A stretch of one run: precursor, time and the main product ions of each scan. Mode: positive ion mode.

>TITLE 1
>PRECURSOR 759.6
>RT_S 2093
#M/Z | Abund
68.5 | 25
89.4 | 23
125.0 | 25
142.9 | 28
159.0 | 28
184.1 | 100
231.1 | 30
346.0 | 31
449.3 | 25
571.1 | 26
571.3 | 24
647.8 | 23
660.7 | 22
757.5 | 22

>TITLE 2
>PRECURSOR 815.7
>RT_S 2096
#M/Z | Abund
109.1 | 27
168.0 | 26
184.1 | 100
185.1 | 44
208.6 | 32
294.7 | 24
314.1 | 25
342.3 | 27
627.9 | 30
777.5 | 27
811.7 | 34
812.7 | 37
813.7 | 32
815.7 | 41

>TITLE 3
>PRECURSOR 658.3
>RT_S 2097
#M/Z | Abund
104.1 | 24
239.1 | 17
255.1 | 16
274.1 | 19
299.1 | 100
300.1 | 47
339.7 | 18
360.2 | 20
371.2 | 60
372.2 | 33
373.2 | 22
493.7 | 17
602.3 | 17
656.3 | 29

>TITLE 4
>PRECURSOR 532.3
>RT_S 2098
#M/Z | Abund
305.2 | 41
356.2 | 38
383.3 | 39
389.3 | 50
489.3 | 43
490.1 | 40
499.3 | 41
506.9 | 44
511.0 | 57
519.5 | 66
529.3 | 100
529.4 | 59
532.3 | 73
532.4 | 56

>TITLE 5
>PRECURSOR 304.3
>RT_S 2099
#M/Z | Abund
72.8 | 26
108.0 | 11
136.0 | 40
173.0 | 25
184.1 | 44
247.1 | 41
264.1 | 33
268.5 | 36
271.2 | 31
273.2 | 40
279.1 | 42
283.1 | 27
304.1 | 18
304.3 | 100

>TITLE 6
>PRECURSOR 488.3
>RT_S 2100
#M/Z | Abund
101.2 | 40
160.7 | 36
190.1 | 31
230.1 | 25
237.1 | 29
400.8 | 33
419.2 | 40
437.2 | 35
445.3 | 25
468.3 | 37
478.9 | 31
485.8 | 45
488.3 | 100
488.3 | 26

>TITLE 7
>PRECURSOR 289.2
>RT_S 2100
#M/Z | Abund
109.1 | 26
133.0 | 22
135.1 | 21
155.0 | 25
166.5 | 28
177.0 | 22
220.6 | 22
222.9 | 18
246.9 | 22
261.7 | 32
269.1 | 26
271.1 | 23
280.1 | 23
289.2 | 100

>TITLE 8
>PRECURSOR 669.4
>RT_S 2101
#M/Z | Abund
147.1 | 32
215.2 | 32
295.2 | 31
295.8 | 49
328.4 | 32
487.3 | 27
532.3 | 29
553.7 | 30
573.2 | 28
593.2 | 28
593.2 | 28
652.3 | 32
664.6 | 40
669.4 | 100

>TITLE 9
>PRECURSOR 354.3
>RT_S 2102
#M/Z | Abund
71.0 | 41
129.1 | 42
153.0 | 44
202.2 | 55
224.9 | 45
248.9 | 43
261.1 | 44
288.9 | 45
297.3 | 42
313.3 | 63
331.3 | 53
331.4 | 48
342.4 | 45
354.3 | 100

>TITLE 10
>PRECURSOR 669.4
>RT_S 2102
#M/Z | Abund
225.1 | 23
282.0 | 21
329.2 | 18
339.3 | 20
353.3 | 19
380.0 | 27
474.6 | 18
490.8 | 22
571.3 | 19
602.8 | 23
626.8 | 21
639.3 | 22
663.7 | 18
669.4 | 100

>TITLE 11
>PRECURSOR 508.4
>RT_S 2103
#M/Z | Abund
55.6 | 49
104.1 | 57
142.9 | 41
184.1 | 38
207.0 | 39
235.2 | 41
272.9 | 45
328.2 | 34
365.3 | 100
366.3 | 42
380.7 | 48
449.3 | 35
506.4 | 35
508.4 | 96

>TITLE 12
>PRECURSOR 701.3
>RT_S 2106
#M/Z | Abund
63.4 | 42
229.8 | 43
251.2 | 44
332.1 | 44
332.1 | 43
339.3 | 47
403.1 | 66
474.8 | 49
612.7 | 51
612.8 | 44
613.3 | 44
626.3 | 42
644.5 | 43
701.3 | 100

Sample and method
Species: Mus musculus
MS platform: maXis
Material: intestine
Study: Autism MIA mouse model 20140808
